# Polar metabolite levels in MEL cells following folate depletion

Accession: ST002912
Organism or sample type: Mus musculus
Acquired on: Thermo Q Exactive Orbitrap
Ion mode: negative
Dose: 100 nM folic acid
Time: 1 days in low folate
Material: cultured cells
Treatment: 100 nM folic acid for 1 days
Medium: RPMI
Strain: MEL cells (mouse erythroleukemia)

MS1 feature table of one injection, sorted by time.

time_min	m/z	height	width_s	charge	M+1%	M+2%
2.80	141.056	2.8e4	41	-	-	-
2.82	171.067	2.3e5	25	-	-	-
2.82	72.009	1.2e5	10	-	-	-
2.82	220.066	1.2e5	29	-	-	-
2.82	356.173	5.7e4	70	-	-	-
2.82	352.090	3.5e4	16	-	-	-
2.82	874.625	3.1e4	38	-	-	-
2.82	154.037	2.7e4	78	-	-	-
2.82	341.197	2.7e4	29	-	-	-
2.82	261.150	2.7e4	29	-	-	-
2.82	309.281	2.5e4	28	-	-	-
2.82	185.112	2.5e4	7	-	-	-
2.82	285.058	2.3e4	10	-	-	-
2.84	115.040	3.9e5	19	1	5	-
2.84	102.020	4.9e4	23	-	-	-
2.84	290.097	3.1e4	13	-	-	-
2.84	174.041	2.8e4	16	-	-	-
2.84	263.166	2.7e4	97	-	-	-
2.84	242.026	2.3e4	9	-	-	-
2.84	153.093	2.2e4	32	-	-	-
2.87	84.009	5.4e5	22	-	-	-
2.87	267.048	1.2e5	18	-	-	-
2.87	240.029	7.3e4	16	-	-	-
2.87	211.062	5.5e4	18	-	-	-
2.87	229.072	4.5e4	20	-	-	-
2.87	185.046	3.4e4	32	-	-	-
2.87	153.031	3.2e4	104	-	-	-
2.87	297.172	2.3e4	23	-	-	-
2.87	237.150	2.3e4	44	-	-	-
2.87	260.130	2.3e4	16	-	-	-
2.89	96.978	4.1e5	128	-	-	-
2.89	141.020	3.1e4	10	-	-	-
2.89	235.954	2.9e4	94	-	-	-
2.89	193.087	2.9e4	16	-	-	-
2.89	279.125	2.5e4	26	-	-	-
2.89	217.073	2.5e4	18	-	-	-
2.89	169.051	2.3e4	15	-	-	-
2.92	233.104	8.1e4	41	-	-	-
2.92	126.002	6.0e4	19	-	-	-
2.92	137.987	4.2e4	34	-	-	-
2.92	220.147	3.1e4	63	-	-	-
2.92	138.944	2.8e4	105	-	-	-
2.92	192.104	2.7e4	20	-	-	-
2.92	323.151	2.4e4	42	-	-	-
2.94	310.903	1.9e5	7	-	-	-
2.94	173.958	1.5e5	6	-	-	-
2.94	194.940	1.5e5	9	-	-	-
2.94	370.870	1.4e5	12	-	-	-
2.94	292.892	1.1e5	10	-	-	-
2.94	254.907	7.9e4	7	-	-	-
2.94	233.925	7.7e4	10	-	-	-
2.94	234.922	5.9e4	7	-	-	-
2.94	252.074	3.0e4	37	-	-	-
2.94	293.152	2.6e4	10	-	-	-
2.97	188.987	8.7e4	9	-	-	-
2.97	133.087	7.9e4	51	-	-	-
2.97	128.018	3.6e4	19	-	-	-
2.97	129.039	3.0e4	78	-	-	-
2.99	185.040	9.1e4	19	-	-	-
3.01	188.093	6.7e4	35	-	-	-
3.01	108.996	6.1e4	15	-	-	-
3.01	257.079	3.5e4	10	-	-	-
3.01	91.030	2.5e4	18	-	-	-
3.01	150.056	2.4e4	15	-	-	-
3.04	190.055	4.2e5	23	1	10	-
3.04	158.083	1.1e5	45	-	-	-
3.04	195.906	6.3e4	117	-	-	-
3.04	125.025	3.2e4	50	-	-	-
3.04	192.912	2.5e4	13	-	-	-
3.06	349.243	5.0e4	95	-	-	-
3.06	448.214	2.9e4	16	-	-	-
3.06	460.177	2.7e4	10	-	-	-
3.06	139.015	2.3e4	23	-	-	-
3.09	99.045	3.4e4	79	-	-	-
3.11	98.949	7.5e4	10	-	-	-
3.11	227.130	5.3e4	58	-	-	-
3.11	139.052	3.4e4	76	-	-	-
3.11	100.946	2.6e4	9	-	-	-
3.11	169.062	2.5e4	44	-	-	-
3.11	164.021	2.4e4	13	-	-	-
3.11	257.925	2.4e4	15	-	-	-
3.14	194.906	3.2e5	132	-	-	-
3.14	105.056	5.4e4	10	-	-	-
3.14	149.028	5.0e4	18	-	-	-
3.14	215.104	3.3e4	26	-	-	-
3.14	95.025	2.7e4	12	-	-	-
3.14	222.916	2.4e4	13	-	-	-
3.16	85.066	4.8e4	18	-	-	-
3.16	313.130	3.3e4	18	-	-	-
3.16	168.078	2.6e4	13	-	-	-
3.16	145.984	2.4e4	9	-	-	-
3.16	181.087	2.4e4	22	-	-	-
3.19	161.046	4.3e5	21	1	7	-
3.19	176.021	1.8e5	15	2	19	-
3.19	131.035	1.3e5	23	-	-	-
3.21	375.032	9.3e4	16	1	23	-
3.21	244.906	6.2e4	132	-	-	-
3.21	201.125	4.2e4	34	-	-	-
3.21	132.049	2.7e4	21	-	-	-
3.23	118.958	5.7e4	120	-	-	-
